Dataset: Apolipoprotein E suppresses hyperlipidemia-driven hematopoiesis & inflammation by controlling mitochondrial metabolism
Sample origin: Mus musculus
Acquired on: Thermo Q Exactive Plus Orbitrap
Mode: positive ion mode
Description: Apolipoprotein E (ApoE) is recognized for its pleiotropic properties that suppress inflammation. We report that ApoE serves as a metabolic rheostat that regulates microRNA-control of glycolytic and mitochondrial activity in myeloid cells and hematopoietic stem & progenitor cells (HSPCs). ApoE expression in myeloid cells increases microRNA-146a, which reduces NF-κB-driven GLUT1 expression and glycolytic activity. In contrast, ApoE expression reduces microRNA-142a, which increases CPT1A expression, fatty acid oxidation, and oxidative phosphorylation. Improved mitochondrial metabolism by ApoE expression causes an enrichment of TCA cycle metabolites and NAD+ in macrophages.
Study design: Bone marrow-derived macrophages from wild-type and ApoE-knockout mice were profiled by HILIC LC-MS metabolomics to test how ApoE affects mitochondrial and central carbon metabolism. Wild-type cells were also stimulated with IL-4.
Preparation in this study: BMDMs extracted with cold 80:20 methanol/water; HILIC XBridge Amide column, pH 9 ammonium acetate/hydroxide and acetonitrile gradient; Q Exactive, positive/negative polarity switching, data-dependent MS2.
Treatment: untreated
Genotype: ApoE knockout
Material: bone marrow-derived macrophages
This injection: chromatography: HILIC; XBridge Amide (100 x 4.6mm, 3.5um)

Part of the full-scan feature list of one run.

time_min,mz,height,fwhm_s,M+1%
11.35,721.0002,2.0e5,10,-
11.35,368.9727,1.9e5,35,-
11.35,435.0957,1.7e5,13,-
11.38,219.0352,8.8e5,8,-
11.38,178.9927,8.4e5,13,-
11.38,146.0131,4.3e5,10,-
11.38,241.0173,3.5e5,10,-
11.38,228.9833,2.8e5,15,-
11.38,203.9727,2.5e5,45,-
11.38,638.9976,2.5e5,17,-
11.38,458.9945,2.4e5,7,-
11.38,540.9982,2.4e5,7,-
11.38,94.0526,1.1e5,257,-
11.41,355.0094,5.0e5,7,-
11.41,333.0280,3.5e5,8,-
11.41,376.9915,3.5e5,8,-
11.41,239.9829,2.8e5,10,-
11.41,339.9521,1.4e5,8,-
11.41,421.9550,1.2e5,8,-
11.41,529.9820,1.1e5,8,-
11.41,120.0032,6.3e4,17,-
11.43,148.0603,6.3e5,28,-
11.43,193.9826,3.6e5,10,-
11.43,417.1169,2.8e5,8,-
11.43,105.0461,2.7e5,28,-
11.43,235.9672,2.7e5,10,-
11.43,439.0988,2.6e5,7,-
11.43,200.0407,2.4e5,25,-
11.43,257.9490,2.4e5,10,-
11.43,297.9675,2.1e5,10,-
11.43,215.9645,1.9e5,8,-
11.43,321.9856,1.6e5,13,-
11.43,150.0137,1.3e5,17,-
11.43,275.9855,1.2e5,8,-
11.43,88.0393,1.0e5,10,-
11.43,105.0470,1.0e5,20,-
11.43,393.2089,7.8e4,63,-
11.46,354.0766,9.4e5,10,12
11.46,376.0584,3.7e5,13,-
11.46,191.0399,2.7e5,27,-
11.46,540.0645,1.7e5,8,-
11.46,293.9627,1.5e5,22,-
11.46,296.0718,1.4e5,13,-
11.46,274.0688,1.3e5,7,-
11.46,379.9704,1.2e5,7,-
11.46,246.0323,9.6e4,22,-
11.46,517.0990,7.5e4,15,-
11.46,582.2715,7.5e4,10,-
11.46,63.9977,6.8e4,15,-
11.49,378.1154,8.5e5,10,12
11.49,252.1077,6.6e5,13,-
11.49,400.0973,5.9e5,12,11
11.49,422.0795,3.4e5,10,-
11.49,162.0758,3.0e5,12,-
11.49,274.0898,3.0e5,12,-
11.49,458.0616,2.9e5,10,-
11.49,292.1021,1.9e5,12,-
11.49,282.0553,1.7e5,15,-
11.49,296.0654,1.4e5,17,-
11.49,504.0826,1.2e5,8,-
11.49,234.0973,1.2e5,17,-
11.49,266.1236,1.1e5,10,-
11.49,355.0457,6.6e4,12,-
11.49,287.0086,6.3e4,37,-
11.49,424.9336,6.3e4,22,-
11.52,186.9884,6.6e5,13,-
11.52,238.0920,2.3e5,32,-
11.52,67.0418,1.2e5,132,-
11.52,260.0743,1.1e5,18,-
11.52,302.1029,1.0e5,20,-
11.52,336.1524,8.3e4,17,-
11.52,169.0584,6.6e4,32,-
11.52,289.0709,5.9e4,17,-
11.55,178.0588,2.0e5,35,-
11.55,304.0612,1.1e5,13,-
11.55,382.9486,1.0e5,23,-
11.55,342.9304,8.6e4,25,-
11.55,273.0434,8.4e4,18,-
11.55,209.0031,7.3e4,17,-
11.55,121.9696,6.9e4,53,-
11.57,265.1161,6.8e5,18,-
11.57,280.0918,5.9e5,17,-
11.57,359.1239,5.2e5,17,15
11.57,270.9775,4.5e5,68,-
11.57,386.1234,4.0e5,15,16
11.57,204.9673,3.5e5,42,-
11.57,288.0871,3.5e5,17,-
11.57,194.0785,2.6e5,32,-
11.57,362.0947,2.5e5,13,-
11.57,426.9871,2.2e5,37,-
11.57,430.1611,1.9e5,15,-
11.57,402.0973,1.7e5,13,-
11.57,315.0868,1.7e5,18,-
11.57,349.0741,1.7e5,13,-
11.57,375.0978,1.5e5,13,-
11.57,300.9460,1.4e5,49,-
11.57,457.1610,1.3e5,10,-
11.57,334.1371,1.3e5,17,-
11.57,330.0974,1.3e5,15,-
11.57,331.0608,1.2e5,13,-
11.57,173.0783,1.2e5,65,-
11.57,508.9904,1.1e5,25,-
11.57,281.0479,1.1e5,8,-
11.57,222.0736,1.0e5,15,-
11.57,136.0482,9.9e4,20,-
11.57,344.1130,9.5e4,13,-
11.57,300.9692,6.0e4,7,-
11.57,167.0582,5.9e4,7,-
11.57,246.9334,5.3e4,30,-
11.57,180.0632,5.0e4,46,-
11.57,292.1266,4.7e4,12,-
11.57,184.0945,3.9e4,10,-
11.60,151.0841,8.4e4,12,-
11.60,203.9776,6.7e4,22,-
11.60,83.0627,6.2e4,12,-
11.63,64.0181,3.3e5,7,-
11.63,269.0105,9.6e4,15,-
11.63,268.1884,7.9e4,30,-
11.63,278.0994,7.0e4,20,-
11.63,187.0113,5.8e4,27,-
11.63,192.1108,5.6e4,10,-
11.63,370.9948,5.2e4,12,-
11.66,74.0601,9.6e5,205,4
11.66,271.0899,5.7e5,10,-
11.66,293.0717,4.8e5,10,20
11.66,262.9816,4.6e5,63,-
11.66,281.0896,4.1e5,29,-
11.66,344.9842,4.0e5,46,-
11.66,62.9820,3.7e5,49,-
11.66,106.9715,3.3e5,47,-
11.66,315.0536,2.7e5,10,-
11.66,104.1071,2.6e5,37,-
11.66,122.9643,2.4e5,63,-
11.66,220.0815,2.4e5,27,-
11.66,308.9331,2.1e5,34,-
11.66,329.0070,2.0e5,28,-
11.66,206.0274,1.9e5,67,-
11.66,308.0905,1.5e5,17,-
11.66,147.9980,1.3e5,46,-
11.66,397.0563,1.0e5,8,-
11.66,250.1779,9.9e4,32,-
11.66,210.9564,8.7e4,42,-
11.66,112.0618,6.4e4,22,-
11.66,262.9254,6.2e4,39,-
11.66,253.0479,5.7e4,10,-
11.69,260.0530,4.0e5,10,-
11.69,144.9275,3.9e5,55,-
11.69,348.0699,3.8e5,13,-
11.69,247.0039,2.7e5,65,-
11.69,242.9617,2.2e5,41,-
11.69,218.9431,1.9e5,60,-
11.69,370.0517,1.9e5,13,-
11.69,304.0167,1.5e5,10,-
11.69,260.9280,1.4e5,37,-
11.69,392.0338,1.3e5,13,-
11.69,250.9492,1.1e5,32,-
11.69,180.9873,8.0e4,55,-
11.69,288.9917,7.2e4,23,-
11.69,376.9417,5.9e4,10,-
11.69,210.0525,5.8e4,36,-
11.69,204.9405,5.5e4,22,-
11.71,282.0349,2.7e5,8,-
11.71,161.9928,1.5e5,61,-
11.71,268.9152,1.4e5,25,-
11.71,304.0078,1.1e5,63,-
11.71,178.9251,7.4e4,15,-
11.71,367.1339,5.9e4,7,-
11.71,482.1354,5.6e4,8,-
11.71,286.9516,5.5e4,30,-
11.71,323.0021,5.5e4,31,-
11.71,211.2730,5.2e4,48,-
11.71,147.0844,5.2e4,214,-
11.71,220.9095,5.1e4,34,-
11.71,169.0970,4.1e4,15,-
11.74,219.0974,2.6e5,10,-
11.74,306.1293,2.5e5,10,-
11.74,438.1715,2.2e5,12,-
11.74,202.9434,1.5e5,39,-
11.74,328.1109,1.3e5,8,-
11.74,194.9874,1.2e5,10,-
11.74,460.1536,1.2e5,8,-
11.74,241.0793,9.4e4,12,-
11.74,390.9364,8.5e4,29,-
11.74,345.1266,8.5e4,10,-
11.74,398.1283,8.5e4,8,-
11.74,112.8957,8.3e4,20,-
11.74,105.0048,6.6e4,17,-
11.74,120.0808,3.5e4,12,-
11.77,323.1445,1.5e5,14,-
11.77,298.9722,1.3e5,17,-
11.77,216.9695,9.4e4,10,-
11.77,347.1559,9.0e4,7,-
11.77,98.9187,6.9e4,55,-
11.77,236.0142,5.8e4,7,-
11.77,360.9580,4.6e4,50,-
11.80,157.1759,7.8e4,22,-
11.80,158.1667,7.2e4,8,-
11.83,227.1137,8.7e5,14,-
11.83,186.9885,2.6e5,12,-
11.83,249.0959,2.5e5,14,-
11.83,271.0777,1.3e5,12,-
11.83,402.9571,1.0e5,15,-
11.83,486.1104,8.9e4,9,-
11.83,196.9407,6.5e4,24,-
11.83,278.9439,5.8e4,17,-
11.83,111.0665,4.2e4,19,-
11.86,156.9484,9.1e5,20,-
11.86,442.1465,5.7e5,10,22
11.86,238.9514,3.4e5,19,-
11.86,175.9930,2.9e5,22,-
11.86,464.1284,2.5e5,12,23
11.86,320.9541,1.9e5,19,-
11.86,473.1192,1.1e5,9,-
11.86,150.9404,1.1e5,22,-
11.86,560.0779,1.1e5,10,-
11.86,197.9748,9.9e4,20,-
11.86,266.1597,8.3e4,32,-
11.86,214.9070,8.1e4,19,-
11.86,484.9603,7.6e4,14,-
11.86,254.9255,6.4e4,19,-
11.86,232.9587,5.4e4,9,-
11.86,291.1186,4.8e4,22,-
11.86,258.0113,4.8e4,7,-
11.86,103.0867,4.5e4,117,-
11.86,251.9792,4.5e4,15,-
11.86,397.1447,4.5e4,15,-
11.86,66.0340,4.5e4,55,-
11.86,320.9694,4.3e4,10,-
11.88,134.9664,7.9e5,20,-
11.88,205.0819,7.0e5,10,-
11.88,376.0904,6.4e5,10,12
11.88,353.0927,3.9e5,14,12
11.88,216.9847,3.7e5,12,-
11.88,398.0723,3.2e5,10,-
11.88,420.0541,1.7e5,12,-
11.88,227.0638,1.5e5,10,-
11.88,173.0211,1.5e5,12,-
11.88,261.1308,1.4e5,62,-
11.88,172.9224,1.3e5,24,-
11.88,249.0457,1.3e5,10,-
11.88,238.9665,1.3e5,12,-
11.88,204.0865,1.2e5,10,-
11.88,157.1633,1.1e5,26,-
11.88,157.1768,1.0e5,21,-
11.88,347.0846,7.4e4,14,-
11.88,158.1655,7.3e4,36,-
11.88,195.0026,6.5e4,14,-
11.88,271.0277,5.7e4,9,-
11.88,442.0354,5.0e4,7,-
11.88,223.0584,4.6e4,45,-
11.88,216.0994,3.2e4,14,-
11.88,149.0710,2.9e4,24,-
11.91,140.1434,1.6e5,27,-
11.91,340.0611,1.0e5,14,-
11.91,345.1053,9.8e4,8,-
11.91,278.0869,9.2e4,10,-
11.91,349.1829,7.7e4,58,-
11.91,393.1170,6.9e4,10,-
11.91,433.1119,6.1e4,10,-
11.91,298.9599,5.9e4,24,-
11.91,336.9280,3.4e4,14,-
11.91,186.0764,3.4e4,15,-
11.94,296.0974,4.5e5,14,12
11.94,235.0925,1.9e5,12,-
11.94,318.0792,1.9e5,14,-
11.94,381.1498,6.9e4,12,-
11.94,257.9837,4.6e4,21,-
11.94,195.0252,3.4e4,14,-
11.97,262.1033,3.8e4,7,-
11.97,159.0917,2.9e4,21,-
12.00,191.0661,6.3e5,10,-
12.00,235.0301,1.4e5,15,-
12.00,431.0723,9.2e4,10,-
12.00,213.0482,8.7e4,10,-
12.00,257.0119,5.4e4,17,-
12.02,318.1292,8.6e5,12,15
12.02,340.1112,2.7e5,12,13
12.02,78.9557,1.4e5,53,-
12.02,362.0930,9.1e4,12,-
12.02,214.9692,5.0e4,9,-
12.02,138.0914,3.8e4,17,-
12.02,139.0866,3.3e4,43,-
12.05,389.1663,4.7e4,10,-
12.05,146.0266,2.9e4,15,-
12.08,420.1070,9.3e4,9,-
12.08,449.2868,3.5e4,31,-
12.08,167.0790,3.3e4,10,-
12.08,64.0210,3.2e4,9,-
12.11,146.1651,6.1e5,46,8
12.11,186.9921,3.6e5,21,-
12.11,298.1010,7.3e4,10,-
12.11,105.0042,3.4e4,17,-
12.11,267.0061,3.0e4,26,-
12.14,686.0965,9.1e5,10,24
12.14,708.0785,3.8e5,10,26
12.14,217.1046,2.1e5,60,-
12.14,276.1188,2.1e5,10,-
12.14,766.0371,7.0e4,7,-
12.14,790.0807,5.9e4,9,-
12.14,702.0701,5.3e4,10,-
12.14,73.7887,5.1e4,7,-
12.14,405.2610,3.2e4,14,-
12.17,360.1270,3.8e4,9,-
12.17,304.0607,3.2e4,12,-
12.20,625.1142,6.4e5,10,23
12.20,325.0428,6.1e5,12,-
12.20,369.0066,2.3e5,14,-
12.20,342.0694,1.8e5,14,-
12.20,422.0355,5.6e4,9,-
12.20,690.0073,5.1e4,9,-
12.20,138.0550,5.0e4,17,-
12.20,724.0531,4.4e4,9,-
12.20,375.0979,4.3e4,10,-
12.20,316.0819,4.3e4,17,-
12.20,127.0727,3.4e4,23,-
12.20,200.1646,3.0e4,17,-
12.23,630.0697,8.6e5,10,18
12.23,652.0516,3.8e5,12,22
12.23,347.0246,2.3e5,14,-
12.23,204.0865,2.1e5,12,-
12.23,153.0634,1.8e5,58,-
12.23,674.0326,1.8e5,12,21
12.23,668.0262,6.8e4,9,-
12.23,646.0435,6.7e4,10,-
12.23,186.0762,5.6e4,17,-
12.23,262.1034,5.3e4,21,-
12.23,390.9886,4.9e4,12,-
12.23,384.9802,4.9e4,14,-
12.23,156.1132,3.7e4,33,-
12.23,98.0601,3.2e4,38,-
12.23,273.1674,3.2e4,29,-
12.23,308.0640,3.0e4,16,-
12.23,102.0743,3.0e4,14,-
12.25,367.1343,8.1e4,9,-
12.25,340.1235,6.0e4,12,-
12.25,122.9454,5.8e4,51,-
12.25,278.9552,5.7e4,45,-
12.25,84.0572,5.3e4,14,-
12.25,237.9788,3.5e4,28,-
12.28,346.0197,1.5e5,10,-
12.28,271.1036,1.2e5,10,-
12.28,231.0975,6.6e4,9,-
12.28,368.0018,5.9e4,9,-
12.28,411.1605,4.8e4,9,-
12.28,104.9979,3.8e4,11,-
12.28,286.9515,3.7e4,11,-
12.28,293.0854,3.4e4,7,-
12.28,269.0136,3.4e4,9,-
12.28,508.9896,2.9e4,9,-
12.31,222.0049,6.5e5,65,-
12.31,136.9402,2.9e5,58,-
12.31,438.1713,2.0e5,11,-
12.31,398.1288,8.6e4,11,-
12.31,460.1534,6.5e4,11,-
12.31,83.0578,6.0e4,48,-
12.31,160.9014,4.2e4,31,-
12.31,349.0543,4.0e4,7,-
12.31,218.9173,3.5e4,12,-
12.34,96.9218,1.9e5,63,-
12.34,180.9785,9.4e4,62,-
12.34,483.1211,9.1e4,9,-
12.34,138.9383,5.5e4,48,-
12.34,192.2310,4.3e4,46,-
12.34,146.9255,3.2e4,9,-
12.34,75.0634,3.1e4,40,-
12.34,324.0449,3.0e4,9,-
12.34,248.0047,3.0e4,16,-
12.43,221.0767,3.6e5,9,-
12.43,659.1174,1.9e5,7,-
12.43,142.9480,1.0e5,12,-
12.43,243.0588,5.5e4,7,-
12.46,180.8944,5.4e5,7,-
12.46,637.1353,5.4e5,9,26
12.46,395.1951,3.5e5,7,-
12.46,224.0949,3.1e5,7,-
12.46,351.1580,2.8e5,7,-
12.46,422.1950,2.7e5,7,-
12.46,170.0924,2.6e5,7,-
12.46,284.8698,2.5e5,9,-
12.46,301.1867,2.2e5,9,-
12.46,324.1581,2.2e5,7,-
12.46,489.1145,2.2e5,9,-
12.46,246.9236,2.1e5,9,-
12.46,205.9470,2.0e5,9,-
12.46,123.0845,1.6e5,7,-
12.46,300.8436,1.4e5,7,-
12.46,358.1217,1.3e5,10,-
12.46,757.0827,7.7e4,7,-
12.46,357.0553,7.1e4,9,-
12.46,404.8183,6.9e4,9,-
12.46,196.8683,6.2e4,9,-
12.46,653.1091,5.2e4,7,-
12.46,445.2328,3.6e4,17,-
12.46,332.0946,3.1e4,9,-
12.49,170.0812,7.5e5,24,9
12.49,336.1399,4.8e5,12,-
12.49,324.0587,4.6e5,10,-
12.49,175.1077,3.7e5,7,-
12.49,382.8369,2.8e5,16,-
12.49,337.1425,2.5e5,22,-
